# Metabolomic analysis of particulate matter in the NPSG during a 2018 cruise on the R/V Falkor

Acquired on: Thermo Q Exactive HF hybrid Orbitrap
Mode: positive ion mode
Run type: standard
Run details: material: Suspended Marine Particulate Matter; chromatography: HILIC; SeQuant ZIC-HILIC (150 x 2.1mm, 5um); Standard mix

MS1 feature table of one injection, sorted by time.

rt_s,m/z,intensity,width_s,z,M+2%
232,108.081,5.1e4,74,-,-
232,105.066,5.1e4,16,-,-
232,275.091,4.8e4,23,-,-
232,316.212,4.7e4,11,-,-
232,286.165,4.6e4,9,-,-
232,142.123,3.9e4,13,-,-
233,331.100,1.4e5,23,-,-
233,225.112,1.4e5,294,-,-
233,136.112,8.2e4,381,-,-
233,424.254,6.4e4,164,-,-
233,183.138,6.4e4,176,-,-
233,138.102,6.2e4,28,-,-
233,225.123,5.8e4,56,-,-
233,189.113,5.6e4,20,-,-
233,136.076,5.1e4,35,-,-
233,150.103,5.0e4,48,-,-
233,177.114,4.6e4,15,-,-
233,228.131,4.2e4,5,-,-
233,226.144,4.1e4,10,-,-
234,368.228,1.3e5,215,-,-
234,103.051,8.7e4,40,-,-
234,266.974,6.5e4,12,-,-
234,167.118,5.6e4,35,-,-
234,289.165,5.1e4,15,-,-
234,259.118,5.0e4,61,-,-
234,343.175,5.0e4,8,-,-
234,101.026,5.0e4,5,-,-
234,251.164,5.0e4,25,-,-
234,196.097,4.9e4,73,-,-
236,243.207,6.9e4,130,-,-
236,479.192,6.0e4,10,-,-
236,346.186,6.0e4,41,-,-
236,221.117,5.7e4,23,-,-
236,376.197,5.3e4,14,-,-
236,290.269,5.0e4,8,-,-
236,340.197,5.0e4,22,-,-
236,127.112,4.4e4,13,-,-
236,300.192,3.7e4,10,-,-
237,209.117,1.1e5,411,-,-
237,408.259,6.5e4,145,-,-
237,114.067,5.6e4,18,-,-
237,137.082,5.1e4,50,-,-
237,362.181,4.4e4,12,-,-
238,149.060,4.2e4,6,-,-
239,196.133,7.3e4,36,-,-
239,146.060,4.4e4,7,-,-
239,117.091,4.3e4,9,-,-
239,105.074,4.2e4,5,-,-
240,272.150,6.6e4,12,-,-
240,360.238,4.8e4,57,-,-
241,152.082,1.2e5,181,-,-
241,284.295,5.8e4,64,-,-
241,96.081,5.4e4,81,-,-
242,241.144,1.4e5,449,-,-
242,251.985,8.8e4,281,-,-
242,112.084,6.7e4,198,-,-
242,95.049,6.6e4,6,-,-
242,229.107,6.3e4,172,-,-
242,253.180,5.8e4,91,-,-
242,203.092,5.5e4,37,-,-
242,580.140,5.4e4,22,-,-
242,159.117,5.0e4,18,-,-
242,244.191,5.0e4,31,-,-
242,192.138,4.9e4,8,-,-
242,193.134,4.8e4,24,-,-
242,140.107,4.7e4,15,-,-
242,264.181,4.6e4,6,-,-
242,271.190,4.2e4,14,-,-
242,227.319,3.6e4,9,-,-
243,88.040,5.0e4,12,-,-
243,122.547,4.7e4,14,-,-
243,299.185,4.6e4,7,-,-
243,172.181,3.9e4,6,-,-
243,259.154,3.7e4,15,-,-
243,285.133,3.7e4,8,-,-
244,160.097,5.3e4,48,-,-
244,330.191,4.7e4,5,-,-
244,181.108,4.5e4,11,-,-
244,101.026,4.2e4,11,-,-
244,228.131,4.0e4,20,-,-
245,243.159,4.9e4,25,-,-
245,136.022,4.4e4,26,-,-
245,142.123,3.8e4,8,-,-
246,313.044,7.2e4,99,-,-
246,304.212,5.8e4,64,-,-
246,105.954,5.6e4,80,-,-
246,177.114,5.0e4,19,-,-
246,226.108,4.2e4,24,-,-
247,329.158,5.1e4,28,-,-
247,223.097,4.8e4,50,-,-
247,147.081,3.7e4,9,-,-
248,357.191,5.0e4,40,-,-
248,137.107,4.3e4,8,-,-
249,130.050,4.5e4,25,-,-
249,173.117,3.6e4,11,-,-
250,142.054,6.0e4,104,-,-
250,127.112,3.3e4,5,-,-
251,167.143,4.8e4,77,-,-
252,114.066,4.3e4,12,-,-
252,240.123,3.6e4,5,-,-
